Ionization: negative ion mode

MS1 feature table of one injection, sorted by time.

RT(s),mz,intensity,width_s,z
758,344.979,4.1e4,21,-
758,381.049,4.1e5,14,1
758,186.041,4.0e5,25,1
758,363.039,1.4e5,17,1
758,424.040,4.5e4,17,-
760,287.053,1.4e5,12,1
760,243.063,1.2e5,14,1
760,380.053,9.9e4,15,-
760,402.047,9.8e4,14,1
760,175.033,6.8e4,17,-
760,175.085,5.0e4,15,-
760,174.018,4.7e4,36,-
760,512.102,4.4e4,12,-
760,421.064,3.9e4,18,-
761,552.096,2.2e5,9,1
761,609.169,3.6e5,10,1
761,631.152,2.4e5,10,1
761,146.046,1.0e5,26,-
761,534.084,8.5e4,14,1
761,197.007,8.4e4,26,-
761,268.992,7.9e4,17,-
761,495.028,7.6e4,11,1
761,326.050,5.8e4,15,1
761,653.134,5.4e4,10,1
763,326.062,5.5e5,16,1
763,574.081,1.7e5,11,1
763,130.033,1.2e5,14,-
763,402.058,1.2e5,14,1
763,348.044,1.2e5,17,-
763,261.073,1.1e5,11,-
763,496.107,5.3e4,14,1
763,304.098,4.4e4,14,-
763,291.036,4.1e4,40,-
764,358.043,5.9e4,22,1
764,318.084,5.3e4,20,-
764,330.048,2.7e5,34,1
764,263.042,1.1e5,14,1
764,346.079,6.5e4,14,-
764,342.036,5.2e4,16,-
764,175.088,4.7e4,6,-
764,320.035,4.3e4,17,-
767,349.042,8.7e4,14,1
768,319.032,3.5e5,19,-
769,101.025,4.6e5,335,-
769,83.014,1.6e5,199,-
769,339.058,8.4e4,17,1
769,78.959,4.3e4,17,-
770,422.089,1.0e5,14,1
770,461.059,6.2e4,18,-
770,233.031,1.3e5,19,-
770,355.051,4.4e4,16,-
778,304.062,2.7e5,14,1
778,175.036,6.3e4,6,-
780,344.027,9.0e4,19,1
781,376.054,3.9e4,27,-
781,307.066,5.6e4,20,-
783,175.034,3.8e4,11,-
786,76.970,2.0e5,183,-
789,337.042,1.2e5,16,-
789,587.917,3.9e4,22,-
791,78.959,5.3e4,11,-
791,175.036,4.2e4,12,-
792,465.095,5.3e4,12,-
792,271.473,2.2e5,19,2
793,442.019,8.8e4,24,1
794,544.954,1.9e5,21,1
794,579.030,1.5e5,12,1
794,565.935,1.5e5,22,1
794,320.027,4.5e4,11,-
795,361.043,4.6e5,14,1
795,141.020,5.4e4,22,-
798,518.080,6.7e4,19,1
798,240.871,6.7e4,26,-
798,237.872,4.3e4,20,-
800,238.871,4.1e4,28,-
800,349.043,5.2e5,17,1
800,312.037,1.6e5,17,1
800,300.037,5.0e4,40,-
801,234.873,4.0e4,25,-
805,231.015,5.5e4,17,-
805,159.030,4.3e4,23,-
806,166.999,4.7e4,19,-
809,208.977,5.0e4,12,-
809,245.031,3.9e4,17,-
810,347.027,2.9e5,22,1
810,346.043,4.5e4,19,-
814,145.099,5.7e4,23,-
814,226.997,4.5e4,47,-
815,254.016,6.9e4,76,-
818,349.054,4.8e4,17,-
819,110.025,2.9e5,5,-
819,105.020,2.2e5,11,-
819,153.113,1.9e5,20,-
819,90.972,7.0e4,363,-
820,145.015,5.0e5,11,-
822,91.022,1.6e5,423,-
824,370.956,4.4e4,17,-
825,331.032,6.2e4,19,-
826,292.979,5.0e4,16,-
826,105.020,2.2e5,8,-
828,170.994,9.5e4,22,-
831,319.032,1.5e5,17,1
831,317.016,7.5e4,21,-
834,134.048,5.7e4,76,-
834,159.528,4.3e4,17,-
834,74.994,4.0e4,42,-
835,364.027,7.4e4,11,-
836,110.025,3.2e5,26,1
836,342.046,2.6e5,13,-
836,75.009,2.6e5,43,-
836,105.020,2.4e5,21,-
836,240.052,8.1e4,12,1
836,216.052,4.6e4,14,-
836,83.025,3.9e4,254,-
837,345.059,1.6e5,14,1
839,343.049,3.9e4,11,-
842,145.015,4.2e5,9,-
843,237.125,8.2e4,363,-
843,293.064,3.9e4,21,-
845,156.078,4.9e4,12,-
846,178.060,9.3e4,28,-
846,301.052,4.8e4,29,-
846,213.085,4.3e4,26,-
848,131.083,4.2e5,14,1
848,195.087,3.0e5,26,-
848,235.079,8.9e4,26,-
848,182.110,5.7e4,23,-
849,145.015,4.0e5,15,-
849,138.094,1.7e5,23,-
849,369.199,1.1e5,17,-
849,127.999,9.9e4,76,-
849,253.078,3.9e4,23,-
851,379.207,1.2e5,16,-
851,245.088,4.7e4,28,-
852,110.025,2.8e5,11,-
852,205.095,1.6e5,26,-
863,145.015,3.7e5,25,-
863,127.004,1.6e5,96,-
871,105.020,2.0e5,8,-
876,110.025,2.8e5,8,-
876,75.009,2.3e5,115,-
879,116.929,1.9e5,11,-
883,110.025,2.8e5,6,-
888,105.020,2.0e5,9,-
890,74.994,4.5e4,31,-
891,116.929,5.2e5,42,-
891,145.015,3.1e5,12,-
891,142.999,9.2e4,50,-
891,117.929,6.7e4,37,-
896,134.048,4.6e4,26,-
897,273.884,3.9e4,28,-
899,299.005,5.1e4,34,-
899,166.055,2.0e5,407,-
902,105.020,2.0e5,12,-
905,145.015,2.5e5,6,-
907,74.994,4.0e4,8,-
911,110.025,2.5e5,8,-
913,76.970,1.6e5,9,-
916,74.994,3.9e4,19,-
919,110.025,2.5e5,6,-
922,105.020,1.9e5,5,-
925,194.941,4.5e4,191,-
929,94.993,8.6e4,108,-
930,154.948,2.4e5,254,-
932,232.925,1.5e5,189,-
932,173.958,8.8e4,236,-
932,238.893,4.8e4,20,-
933,76.970,1.8e5,28,-
933,74.994,4.7e4,9,-
941,169.099,4.7e4,336,-
946,87.009,2.4e5,54,-
946,258.922,1.1e5,289,-
946,140.966,7.8e4,230,-
946,298.915,6.7e4,211,-
952,174.955,6.1e4,214,-
952,137.941,4.0e4,374,-
953,156.944,6.5e4,233,-
961,135.945,1.1e5,404,-
963,105.020,2.0e5,9,-
963,76.970,1.7e5,33,-
966,110.025,2.4e5,6,-
972,134.048,4.7e4,17,-
974,110.025,2.4e5,6,-
978,336.900,4.2e4,81,-
980,145.015,2.1e5,20,-
983,110.025,2.4e5,6,-
983,105.020,1.8e5,19,-
984,117.020,5.3e5,93,-
984,406.904,7.7e4,200,-
986,128.036,3.2e5,28,-
988,87.009,2.2e5,11,-
988,220.937,4.1e4,58,-
994,117.020,5.4e5,31,-
994,198.955,8.0e4,341,-
995,75.009,2.0e5,14,-
995,76.970,1.6e5,19,-
995,320.897,4.8e4,222,-
997,110.025,2.6e5,16,-
997,145.015,2.0e5,31,-
997,134.048,4.5e4,16,-
998,87.009,2.1e5,6,-
998,74.994,4.3e4,16,-
1003,110.025,2.7e5,9,-
1006,74.994,4.1e4,6,-
1012,87.009,2.3e5,99,-
1015,110.025,2.5e5,11,-
1023,110.025,2.4e5,5,-
1025,128.036,3.1e5,14,-
1025,145.015,1.7e5,9,-
1025,154.960,4.2e4,169,-
1028,117.020,5.5e5,12,-
1028,110.025,2.7e5,11,-
1028,98.025,1.1e5,155,-
1031,76.970,1.6e5,53,-
1033,74.994,4.3e4,50,-
1034,122.968,1.1e5,191,-
1036,99.009,4.4e5,48,-
1036,272.884,3.2e5,87,-
1036,105.020,1.8e5,19,-
1036,328.926,1.2e5,210,-
1036,350.862,5.6e4,65,-
1036,132.868,5.3e4,6,-
1037,128.036,3.2e5,11,-
1037,172.971,7.8e4,160,-
1039,117.020,5.1e5,19,-
1039,240.871,6.2e4,117,-
1039,238.871,4.8e4,65,-
1039,237.872,4.0e4,115,-
1040,110.025,2.5e5,12,-
1040,250.948,1.1e5,172,-
1043,314.887,6.8e4,180,-
1048,128.036,3.2e5,22,-
1048,273.884,6.0e4,76,-
1053,105.020,1.7e5,9,-
1054,195.906,2.3e5,87,-
1054,110.025,2.3e5,8,-
1057,122.968,1.3e5,20,-
1061,105.020,1.7e5,8,-
1062,110.025,2.2e5,8,-
1068,110.025,2.5e5,8,-
1068,94.993,1.7e5,104,-
1068,192.912,7.7e4,78,-
1068,127.004,7.2e4,65,-
1068,196.904,5.9e4,79,-
1068,290.946,5.5e4,46,-
1070,128.036,3.0e5,41,-
1070,105.020,1.6e5,8,-
1070,354.880,4.9e4,64,-
1073,180.959,1.1e5,214,1
1073,254.920,7.4e4,104,-
1073,204.914,6.8e4,225,-
1076,118.927,5.1e4,68,-
1076,376.862,4.2e4,39,-
1078,122.968,1.7e5,19,-
1081,246.931,9.4e4,66,-
1082,310.879,6.1e4,19,-
1082,99.009,4.3e5,25,-
1082,244.906,6.1e4,45,-
1082,312.903,4.4e4,23,-
1084,352.895,4.9e4,8,-
1084,350.872,4.4e4,9,-
1084,117.929,1.8e5,68,1
1084,418.867,5.3e4,6,-
1084,416.843,5.2e4,8,-
1085,94.993,1.6e5,14,-
1085,356.886,6.4e4,7,-
1085,336.890,5.8e4,6,2
1085,375.871,4.9e4,6,-
1085,409.868,4.4e4,7,2
1087,105.020,1.8e5,21,-
1087,120.973,5.6e4,96,-
1087,746.751,3.9e4,8,-
1089,99.009,4.6e5,72,-
1089,111.009,3.7e5,86,-
1089,114.934,7.9e4,68,-
1089,760.756,4.2e4,6,-
1090,110.025,2.6e5,34,-
1090,825.232,6.4e4,5,-
1090,114.937,5.4e4,74,-
1090,838.732,4.1e4,6,-
1092,873.720,7.9e4,8,-
1092,768.088,6.2e4,8,-
1092,898.213,4.6e4,6,-
1092,866.721,4.6e4,8,-
1093,754.423,9.2e4,6,-
1093,984.182,5.7e4,6,-
1093,825.399,5.3e4,9,-
1093,74.962,4.6e4,6,-
1095,122.963,1.2e5,6,-
1095,803.409,5.9e4,6,-
1095,684.112,5.8e4,3,-
1095,220.919,5.1e4,3,-
1096,825.065,1.2e5,11,-
1096,123.902,1.2e5,19,-
1096,200.958,9.0e4,9,-
1096,105.936,6.7e4,105,-
1096,138.999,5.8e4,6,-
1097,248.896,1.2e5,20,-
1097,107.934,6.3e4,6,-
1097,322.889,6.2e4,7,-
1097,416.842,5.4e4,4,-
1097,228.914,3.9e4,7,-
1099,246.930,5.8e4,10,-
1099,188.931,2.7e5,9,-
1099,79.865,1.6e5,6,-
1099,86.025,1.0e5,23,-
1099,116.963,9.4e4,9,-
1099,167.015,7.7e4,7,-
1099,386.882,7.5e4,6,-
1099,84.991,7.0e4,6,-
1099,232.925,6.5e4,7,-
1099,615.809,4.9e4,7,-
1099,485.855,4.7e4,7,-
1100,228.838,2.1e5,4,-
1100,162.903,1.9e5,6,-
1100,951.195,1.6e5,4,-
1100,188.870,1.4e5,7,-
1100,146.987,1.0e5,9,-
1100,394.853,9.8e4,9,-
1100,334.731,8.6e4,6,-
1100,229.029,8.4e4,3,-
1100,790.078,8.2e4,9,-
1100,303.904,6.6e4,7,-
1100,352.895,6.1e4,7,-
1102,286.891,2.8e5,26,-
1102,478.859,6.6e4,9,-
1102,190.956,4.9e5,38,-
1102,375.924,1.3e5,22,-
1102,354.893,1.1e5,6,-
1102,377.911,1.0e5,28,-
1102,103.028,9.5e4,12,-
1102,336.891,8.4e4,7,-
1102,354.860,8.3e4,22,-
1102,813.739,8.1e4,6,-
1103,180.927,4.0e5,25,-
1103,203.987,3.8e5,29,-
1103,944.029,2.9e5,28,-
1103,719.101,1.7e5,9,-
1103,103.413,1.7e5,9,-
1103,873.719,1.7e5,9,-
1103,146.987,1.5e5,7,-
1103,122.932,1.5e5,13,-
1103,375.871,1.3e5,14,-
1103,628.832,1.3e5,19,-
1103,311.939,1.0e5,10,-
1103,87.974,9.0e4,7,-
1103,527.831,8.7e4,7,-
1103,417.863,8.2e4,9,-
1103,337.905,7.9e4,10,-
1103,540.821,6.3e4,10,-
1103,311.931,4.8e4,4,-
1104,352.863,2.7e5,20,-
1104,400.905,9.2e4,10,-
1104,383.890,8.2e4,25,-
1104,698.278,7.9e4,4,-
1104,360.896,6.1e4,10,-
1104,555.828,3.9e4,7,-
1105,633.799,4.0e5,23,-
1105,294.891,3.9e5,29,-
1105,898.714,3.6e5,6,-
1105,163.015,3.2e5,15,-
1105,408.884,2.8e5,25,-
1105,683.779,2.7e5,4,-
1105,228.917,2.6e5,16,-
1105,454.353,2.1e5,13,-
1105,101.989,2.1e5,36,-
1105,803.409,2.0e5,10,-
1105,76.200,1.8e5,6,-
1105,295.039,1.8e5,24,-
1105,401.083,1.8e5,23,-
1105,400.834,1.8e5,25,-
1105,82.973,1.7e5,28,-
1105,70.313,1.7e5,10,-
1105,294.882,1.7e5,25,-
1105,334.870,1.5e5,6,-
1105,355.903,1.4e5,13,-
1105,458.828,1.4e5,11,-
1105,228.951,1.2e5,3,-
1105,420.865,1.2e5,9,-
1105,614.304,1.1e5,15,-
1105,498.820,1.0e5,20,-
1105,687.284,9.7e4,9,-
1105,507.336,9.6e4,4,-
1105,73.728,9.4e4,31,-
1105,481.889,8.0e4,10,-
1105,269.041,7.2e4,7,-
1105,368.070,5.9e4,13,-
1105,375.900,5.6e4,7,-
1105,434.857,5.3e4,6,-
1105,509.843,5.0e4,10,-
1106,673.800,2.2e5,10,-
1106,620.816,2.0e5,19,-
1106,284.959,1.3e5,15,-
1106,367.903,5.0e4,10,-
1106,469.851,4.1e4,19,-
1106,309.952,4.4e5,26,-
1106,343.898,4.2e5,26,-
1106,548.830,3.7e5,24,-
1106,229.024,3.1e5,24,-
1106,227.949,2.9e5,30,-
